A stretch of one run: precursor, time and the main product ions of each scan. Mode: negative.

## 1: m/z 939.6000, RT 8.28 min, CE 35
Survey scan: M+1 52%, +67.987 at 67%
95.077|22 103.850|28
111.850|29 112.985|91
160.828|33 183.038|40
477.870|41 565.297|45
619.045|45 725.347|46
743.603|100 891.215|44

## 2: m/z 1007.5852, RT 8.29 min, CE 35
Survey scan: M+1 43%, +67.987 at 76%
100.132|28 108.145|29
112.985|100 145.131|36
153.832|40 161.090|36
172.103|37 267.958|45
301.250|56 656.750|49
680.423|51 781.124|58

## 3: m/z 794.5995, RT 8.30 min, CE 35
88.917|15 103.122|16
107.093|17 117.079|20
121.933|18 127.159|16
130.857|19 168.042|31
206.798|24 248.857|28
266.336|26 322.854|29
379.462|30 568.788|38
744.609|100

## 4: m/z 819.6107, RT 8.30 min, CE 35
163.132|38 176.129|45
229.279|46 254.134|45
269.051|46 295.898|50
384.372|45 391.178|43
507.231|53 570.956|55
769.616|100

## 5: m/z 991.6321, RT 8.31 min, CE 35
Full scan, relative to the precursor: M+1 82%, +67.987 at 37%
98.023|24 111.926|32
111.965|28 112.977|28
112.985|100 114.046|33
115.859|30 118.020|43
120.080|34 127.078|35
194.972|46 196.044|41
307.690|50 454.483|55
489.957|45 644.515|50
691.653|57 726.566|55
795.635|95 930.004|56

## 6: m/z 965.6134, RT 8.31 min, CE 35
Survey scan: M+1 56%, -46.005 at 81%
111.978|46 112.985|100
185.202|55 391.153|71
412.684|65 414.023|65
452.835|77 457.385|68
589.908|75 795.560|98

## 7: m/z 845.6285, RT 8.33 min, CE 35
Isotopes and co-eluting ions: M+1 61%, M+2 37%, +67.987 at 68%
89.996|8 99.038|9
121.076|17 205.083|18
283.346|19 453.163|20
504.443|18 796.638|100

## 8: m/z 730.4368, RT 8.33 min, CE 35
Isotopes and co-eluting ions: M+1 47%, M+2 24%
160.198|5 193.007|6
246.929|7 248.957|7
331.405|7 462.284|25
463.286|22 464.286|20
553.334|11 554.336|42
567.010|7 595.387|12
596.383|34 643.005|8
686.432|100

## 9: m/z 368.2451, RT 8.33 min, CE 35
67.018|17 68.010|18
123.036|16 183.050|25
224.076|31 228.214|16
233.937|17 251.998|17
292.738|17 296.097|55
301.862|20 324.092|100

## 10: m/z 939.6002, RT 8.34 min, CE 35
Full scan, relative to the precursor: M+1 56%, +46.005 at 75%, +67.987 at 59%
109.940|18 112.985|100
236.903|27 382.088|33
419.237|31 548.416|33
743.605|78 761.421|84
795.637|41

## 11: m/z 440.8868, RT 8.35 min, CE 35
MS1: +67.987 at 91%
89.929|7 90.127|7
124.106|7 146.960|31
174.955|100 255.997|7
304.913|90 344.830|9

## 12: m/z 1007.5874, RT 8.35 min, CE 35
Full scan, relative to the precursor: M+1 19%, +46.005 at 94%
112.985|98 215.147|71
463.886|80 528.772|82
861.640|100 956.328|90

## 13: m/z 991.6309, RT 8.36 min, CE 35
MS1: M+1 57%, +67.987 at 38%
103.062|18 110.069|17
112.985|100 208.020|22
220.914|24 348.043|25
383.872|24 795.637|85

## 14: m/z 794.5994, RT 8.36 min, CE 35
168.120|35 173.918|35
228.221|37 229.974|34
289.915|45 365.249|53
519.056|45 744.607|100

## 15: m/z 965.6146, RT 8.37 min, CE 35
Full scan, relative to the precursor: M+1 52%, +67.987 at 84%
108.881|19 112.985|100
133.105|27 144.033|25
257.133|37 275.821|34
663.524|35 706.679|35
746.929|43 769.622|62
901.266|40

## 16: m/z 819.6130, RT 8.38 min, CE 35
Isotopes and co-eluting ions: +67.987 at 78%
97.943|5 134.823|9
168.042|13 267.286|10
379.321|10 426.432|13
437.758|10 517.864|10
769.620|100

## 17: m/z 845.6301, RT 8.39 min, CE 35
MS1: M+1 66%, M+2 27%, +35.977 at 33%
95.877|18 101.873|19
507.118|28 796.638|100

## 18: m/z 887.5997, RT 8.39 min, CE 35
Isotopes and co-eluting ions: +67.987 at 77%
104.127|47 158.816|66
202.762|76 212.009|80
374.864|85 453.840|80
459.943|82 535.986|85
726.824|84 769.617|100

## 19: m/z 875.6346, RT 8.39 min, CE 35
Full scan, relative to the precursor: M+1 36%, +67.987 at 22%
110.069|6 208.156|10
255.231|66 283.263|35
330.184|11 435.451|11
451.952|11 551.578|13
565.813|17 583.795|12
640.458|12 692.043|13
730.458|14 808.766|13
875.634|100

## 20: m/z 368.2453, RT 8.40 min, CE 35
69.917|25 82.084|25
97.919|24 121.032|28
224.076|72 296.097|46
324.092|100

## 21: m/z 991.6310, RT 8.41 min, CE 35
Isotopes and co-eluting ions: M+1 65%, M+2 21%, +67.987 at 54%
112.985|92 124.889|35
138.822|37 142.127|30
174.039|41 198.038|43
200.210|38 472.480|49
628.372|46 648.143|55
795.635|100 819.668|49

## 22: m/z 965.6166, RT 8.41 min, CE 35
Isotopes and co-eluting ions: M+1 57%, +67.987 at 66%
96.875|25 112.985|100
130.174|36 148.888|32
163.140|45 339.984|51
387.905|43 402.852|53
411.288|48 491.336|54
503.078|43 696.378|55
769.622|73 796.263|50
899.027|56

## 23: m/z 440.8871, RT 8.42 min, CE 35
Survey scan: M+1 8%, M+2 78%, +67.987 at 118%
146.961|31 169.196|6
174.955|100 200.190|6
304.913|83 426.107|6

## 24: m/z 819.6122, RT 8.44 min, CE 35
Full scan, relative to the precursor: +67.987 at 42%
94.072|8 98.855|8
115.855|11 151.893|13
153.903|14 173.021|15
243.067|14 407.361|16
467.557|17 769.620|100

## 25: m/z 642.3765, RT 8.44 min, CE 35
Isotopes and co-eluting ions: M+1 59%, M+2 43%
110.978|10 114.903|10
158.039|12 387.107|12
463.270|21 464.274|82
506.321|74 596.371|100

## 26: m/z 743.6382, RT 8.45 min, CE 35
91.863|27 110.862|34
143.961|35 147.027|40
276.067|54 353.073|50
359.048|52 470.352|60
555.855|57 590.216|53
609.587|56 645.036|54
690.762|58 697.383|100

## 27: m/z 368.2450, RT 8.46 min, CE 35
107.855|27 111.940|28
138.930|31 199.045|39
205.066|28 224.076|90
296.097|94 324.092|100

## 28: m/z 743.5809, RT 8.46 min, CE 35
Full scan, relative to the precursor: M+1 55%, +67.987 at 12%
174.818|27 334.311|27
342.945|26 427.402|30
447.761|31 697.381|100

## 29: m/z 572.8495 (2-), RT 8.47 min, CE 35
116.115|6 148.363|6
159.563|7 164.926|35
173.406|100 174.955|20
178.381|8 212.974|8
217.948|8 229.410|8
232.913|35 242.942|16
267.888|9 300.901|23
368.888|25 419.874|8
469.240|8 480.294|17
526.337|12 581.308|12
611.306|8 1113.275|10

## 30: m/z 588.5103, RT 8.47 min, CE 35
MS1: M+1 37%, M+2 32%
76.066|49 84.923|47
112.985|100 128.132|45
248.898|63 267.174|45
513.510|68 539.481|46

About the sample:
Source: Homo sapiens
Acquired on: Obitrap ID-X Tribrid
Time: 790 days post-mortem
Material: tibial bone
Clinical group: deceased body donor
Method: HILIC, negative ESI, metabolomics
Decomposition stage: Skeletonised
Data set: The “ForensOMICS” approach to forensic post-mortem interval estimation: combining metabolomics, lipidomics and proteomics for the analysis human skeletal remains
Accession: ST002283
